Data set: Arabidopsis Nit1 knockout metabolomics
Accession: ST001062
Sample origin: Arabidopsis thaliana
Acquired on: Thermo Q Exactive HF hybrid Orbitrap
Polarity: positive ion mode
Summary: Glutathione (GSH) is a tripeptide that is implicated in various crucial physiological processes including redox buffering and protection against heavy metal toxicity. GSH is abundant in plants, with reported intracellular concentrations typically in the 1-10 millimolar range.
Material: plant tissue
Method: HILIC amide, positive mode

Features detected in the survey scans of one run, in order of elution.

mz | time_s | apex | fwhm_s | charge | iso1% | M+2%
305.150 | 213 | 6.2e5 | 14 | 1 | 17 | -
137.060 | 213 | 6.1e5 | 5 | - | - | -
235.097 | 213 | 5.3e5 | 5 | - | - | -
302.124 | 214 | 5.8e5 | 10 | - | - | -
88.076 | 214 | 3.5e6 | 7 | - | - | -
120.045 | 214 | 1.4e6 | 5 | 1 | 8 | -
378.176 | 214 | 1.4e6 | 6 | - | - | -
92.037 | 214 | 1.3e6 | 4 | - | - | -
224.893 | 214 | 7.0e5 | 16 | - | - | -
94.065 | 214 | 5.8e5 | 6 | - | - | -
130.065 | 214 | 1.7e6 | 2 | - | - | -
162.055 | 215 | 1.5e6 | 3 | - | - | -
214.101 | 215 | 6.4e5 | 6 | - | - | -
130.065 | 216 | 1.9e6 | 2 | - | - | -
209.118 | 216 | 1.2e6 | 7 | - | - | -
296.098 | 216 | 6.5e5 | 14 | - | - | -
88.076 | 216 | 3.3e6 | 6 | - | - | -
214.078 | 218 | 7.4e5 | 43 | - | - | -
118.065 | 219 | 2.6e6 | 4 | 1 | 9 | -
84.045 | 219 | 2.0e6 | 3 | 1 | 6 | -
159.044 | 219 | 1.2e6 | 5 | 1 | 10 | -
111.092 | 219 | 5.4e5 | 11 | - | - | -
240.866 | 219 | 2.2e6 | 9 | - | - | -
160.076 | 219 | 2.0e6 | 5 | - | - | -
350.094 | 219 | 1.9e6 | 5 | 1 | 37 | 6
341.818 | 219 | 1.1e6 | 9 | - | - | -
60.064 | 219 | 7.8e5 | 9 | - | - | -
141.913 | 219 | 7.6e5 | 11 | - | - | -
106.050 | 219 | 7.5e5 | 7 | - | - | -
144.045 | 219 | 6.4e5 | 4 | - | - | -
362.064 | 219 | 6.2e5 | 6 | 1 | 19 | -
205.050 | 219 | 5.8e5 | 6 | - | - | -
85.029 | 219 | 5.7e5 | 22 | - | - | -
210.061 | 220 | 9.3e5 | 9 | 1 | 9 | -
131.053 | 220 | 1.7e6 | 4 | - | - | -
184.061 | 220 | 1.5e6 | 3 | 1 | 8 | -
328.143 | 221 | 4.3e6 | 1 | - | - | -
229.144 | 221 | 2.0e6 | 3 | - | - | -
324.111 | 221 | 1.8e6 | 2 | - | - | -
470.145 | 221 | 1.6e6 | 4 | - | - | -
500.155 | 221 | 1.1e6 | 5 | - | - | -
135.117 | 221 | 8.1e5 | 2 | - | - | -
781.443 | 221 | 6.3e5 | 2 | - | - | -
573.488 | 221 | 4.6e6 | 1 | 1 | 36 | -
778.539 | 221 | 4.6e6 | 6 | 1 | 53 | -
758.570 | 221 | 4.1e6 | 6 | 1 | 41 | 14
762.528 | 221 | 4.1e6 | 2 | 1 | 40 | -
834.540 | 221 | 3.9e6 | 2 | 1 | 48 | -
171.138 | 221 | 2.0e6 | 8 | 1 | 12 | -
743.487 | 221 | 1.9e6 | 1 | 1 | 43 | -
575.504 | 221 | 1.9e6 | 1 | - | - | -
764.544 | 221 | 1.4e6 | 2 | 1 | 46 | -
274.092 | 221 | 1.4e6 | 6 | 1 | 14 | -
368.228 | 221 | 1.3e6 | 3 | 1 | 15 | -
155.143 | 221 | 1.2e6 | 4 | 1 | 8 | -
745.502 | 221 | 1.1e6 | 1 | - | - | -
264.127 | 221 | 9.4e5 | 1 | - | - | -
342.176 | 221 | 8.9e5 | 5 | 1 | 12 | -
333.191 | 221 | 7.5e5 | 3 | - | - | -
228.087 | 221 | 6.1e5 | 5 | - | - | -
102.128 | 222 | 1.7e6 | 1 | - | - | -
154.050 | 223 | 1.5e6 | 17 | 1 | 9 | -
214.085 | 223 | 7.5e5 | 5 | - | - | -
144.982 | 226 | 3.0e6 | 3 | - | - | -
118.065 | 227 | 1.9e6 | 7 | - | - | -
92.037 | 227 | 6.8e5 | 4 | - | - | -
144.982 | 228 | 3.0e6 | 3 | - | - | -
233.059 | 228 | 8.0e5 | 8 | 1 | 12 | -
199.097 | 228 | 9.6e5 | 13 | - | - | -
361.150 | 228 | 8.5e5 | 14 | 1 | 17 | -
338.064 | 228 | 5.9e5 | 8 | - | - | -
106.050 | 229 | 5.5e5 | 5 | - | - | -
61.040 | 230 | 9.7e5 | 14 | - | - | -
88.076 | 231 | 3.7e6 | 15 | - | - | -
230.103 | 232 | 1.2e6 | 7 | - | - | -
214.085 | 232 | 8.4e5 | 5 | - | - | -
282.155 | 232 | 1.6e6 | 9 | - | - | -
389.158 | 232 | 1.0e6 | 10 | - | - | -
118.065 | 233 | 1.9e6 | 2 | - | - | -
144.982 | 233 | 3.3e6 | 6 | - | - | -
303.084 | 233 | 8.9e5 | 9 | - | - | -
85.065 | 233 | 8.2e5 | 5 | - | - | -
92.037 | 235 | 1.3e6 | 5 | - | - | -
124.040 | 237 | 2.1e6 | 3 | - | - | -
118.065 | 237 | 1.9e6 | 9 | - | - | -
61.040 | 238 | 9.3e5 | 7 | - | - | -
309.101 | 238 | 6.0e5 | 10 | 1 | 14 | -
134.081 | 238 | 5.6e5 | 14 | 1 | 6 | -
214.085 | 239 | 9.7e5 | 3 | - | - | -
88.076 | 239 | 3.5e6 | 12 | - | - | -
101.079 | 239 | 5.5e5 | 20 | - | - | -
106.050 | 240 | 6.4e5 | 12 | - | - | -
214.080 | 240 | 7.7e5 | 25 | - | - | -
114.092 | 241 | 5.3e5 | 136 | - | - | -
92.037 | 241 | 1.2e6 | 2 | - | - | -
738.508 | 241 | 5.5e5 | 9 | 1 | 40 | -
381.044 | 242 | 7.7e5 | 10 | 1 | 16 | 16
362.064 | 242 | 6.3e5 | 9 | 1 | 17 | -
147.048 | 242 | 5.9e5 | 16 | - | - | -
118.065 | 243 | 2.0e6 | 6 | - | - | -
312.166 | 243 | 6.5e5 | 17 | 1 | 14 | -
162.055 | 244 | 2.0e6 | 8 | 1 | 10 | -
104.107 | 244 | 8.4e5 | 17 | 1 | 8 | -
142.123 | 244 | 7.6e5 | 58 | - | - | -
188.128 | 246 | 3.1e6 | 58 | - | - | -
84.045 | 246 | 1.1e6 | 8 | - | - | -
61.040 | 246 | 9.7e5 | 8 | - | - | -
135.102 | 247 | 9.1e5 | 7 | - | - | -
406.208 | 247 | 9.3e5 | 22 | - | - | -
427.137 | 247 | 7.4e5 | 14 | 1 | 23 | -
720.555 | 247 | 7.3e5 | 21 | 1 | 46 | -
335.111 | 248 | 8.5e5 | 8 | 1 | 17 | -
319.137 | 248 | 5.6e5 | 10 | - | - | -
714.508 | 248 | 5.4e5 | 7 | 1 | 43 | -
146.064 | 249 | 4.9e6 | 2 | - | - | -
135.102 | 249 | 1.1e6 | 4 | 1 | 7 | -
156.102 | 249 | 6.2e5 | 59 | - | - | -
274.075 | 249 | 5.9e5 | 12 | - | - | -
118.065 | 250 | 1.7e6 | 8 | - | - | -
225.087 | 250 | 8.0e5 | 7 | 1 | 12 | -
146.064 | 250 | 4.6e6 | 2 | - | - | -
104.107 | 250 | 9.8e5 | 6 | - | - | -
144.982 | 251 | 3.1e6 | 14 | - | - | -
291.048 | 252 | 1.3e6 | 5 | 1 | 13 | -
270.119 | 252 | 1.1e6 | 7 | 1 | 10 | -
146.064 | 253 | 4.8e6 | 9 | - | - | -
130.050 | 253 | 4.4e6 | 24 | - | - | -
327.012 | 253 | 2.3e6 | 6 | 1 | 12 | 7
411.106 | 253 | 1.3e6 | 6 | 1 | 19 | 8
84.045 | 253 | 1.1e6 | 9 | - | - | -
409.184 | 253 | 9.7e5 | 6 | - | - | -
275.074 | 253 | 7.1e5 | 4 | - | - | -
147.077 | 253 | 6.7e5 | 10 | - | - | -
226.084 | 253 | 6.5e5 | 5 | - | - | -
146.081 | 253 | 6.3e5 | 64 | - | - | -
311.038 | 253 | 5.8e5 | 6 | - | - | -
339.085 | 253 | 1.9e6 | 4 | 1 | 16 | 6
401.121 | 253 | 1.6e6 | 7 | 1 | 19 | 8
425.158 | 253 | 1.4e6 | 7 | 1 | 20 | -
381.095 | 253 | 1.1e6 | 8 | 1 | 18 | 14
437.107 | 253 | 7.8e5 | 4 | 1 | 20 | 14
106.050 | 253 | 6.1e5 | 24 | - | - | -
210.110 | 253 | 5.8e5 | 5 | - | - | -
421.133 | 253 | 5.7e5 | 4 | 1 | 25 | -
222.020 | 253 | 5.4e5 | 5 | - | - | -
230.991 | 254 | 3.5e6 | 5 | 1 | 8 | -
399.151 | 254 | 2.9e6 | 6 | 1 | 18 | 7
318.155 | 254 | 2.6e6 | 13 | 1 | 15 | -
184.064 | 254 | 1.5e6 | 6 | 1 | 5 | -
385.147 | 254 | 1.2e6 | 5 | 1 | 15 | -
257.043 | 254 | 8.6e5 | 6 | 1 | 10 | -
115.076 | 254 | 7.1e5 | 7 | - | - | -
144.982 | 255 | 3.7e6 | 6 | 1 | 5 | -
380.192 | 255 | 1.5e6 | 10 | 1 | 16 | -
236.113 | 255 | 1.4e6 | 7 | 1 | 11 | -
88.076 | 256 | 3.6e6 | 9 | - | - | -
104.107 | 256 | 1.3e6 | 6 | - | - | -
284.062 | 257 | 1.1e6 | 8 | 1 | 9 | 9
856.524 | 257 | 6.2e5 | 3 | 1 | 42 | -
301.140 | 257 | 1.0e6 | 6 | - | - | -
118.065 | 258 | 2.0e6 | 4 | - | - | -
351.102 | 258 | 7.9e5 | 4 | 1 | 19 | -
163.075 | 258 | 7.6e5 | 5 | 1 | 13 | -
243.123 | 258 | 7.5e5 | 4 | 1 | 16 | -
191.103 | 258 | 6.9e5 | 5 | - | - | -
225.112 | 258 | 6.7e5 | 4 | 1 | 14 | -
261.134 | 258 | 6.7e5 | 3 | 1 | 15 | -
834.540 | 259 | 1.6e6 | 4 | 1 | 54 | 20
350.094 | 259 | 7.8e5 | 4 | - | - | -
360.166 | 259 | 1.6e6 | 9 | 1 | 18 | -
160.076 | 259 | 1.0e6 | 9 | 1 | 11 | -
826.524 | 259 | 5.5e5 | 4 | - | - | -
758.570 | 260 | 4.5e6 | 4 | 1 | 48 | 16
800.508 | 260 | 1.3e6 | 7 | 1 | 44 | 16
390.176 | 260 | 1.3e6 | 8 | 1 | 20 | -
193.086 | 260 | 8.7e5 | 8 | 1 | 16 | -
778.539 | 260 | 4.0e6 | 5 | 1 | 49 | -
291.174 | 260 | 3.5e6 | 7 | 1 | 14 | 4
88.076 | 260 | 3.4e6 | 5 | - | - | -
118.065 | 261 | 1.8e6 | 6 | - | - | -
104.107 | 261 | 1.5e6 | 5 | - | - | -
118.065 | 262 | 1.6e6 | 3 | - | - | -
756.554 | 263 | 4.3e6 | 5 | 1 | 45 | -
268.139 | 263 | 3.7e6 | 6 | 1 | 11 | 2
404.228 | 263 | 1.4e6 | 11 | 1 | 23 | -
503.322 | 263 | 1.4e6 | 5 | 1 | 31 | -
798.492 | 263 | 1.2e6 | 5 | 1 | 48 | -
379.096 | 263 | 1.1e6 | 6 | - | - | -
89.060 | 263 | 7.5e5 | 7 | - | - | -
380.104 | 263 | 6.9e5 | 5 | - | - | -
273.095 | 263 | 6.0e5 | 4 | - | - | -
146.064 | 263 | 4.9e6 | 4 | - | - | -
289.069 | 263 | 1.1e6 | 4 | 1 | 13 | 8
543.315 | 263 | 6.4e5 | 5 | 1 | 30 | -
88.076 | 264 | 3.4e6 | 3 | - | - | -
291.236 | 264 | 3.0e6 | 9 | 1 | 18 | -
321.145 | 264 | 1.0e6 | 6 | 1 | 18 | -
84.045 | 264 | 1.0e6 | 4 | - | - | -
329.073 | 265 | 5.8e5 | 7 | 1 | 16 | -
61.040 | 266 | 1.0e6 | 9 | - | - | -
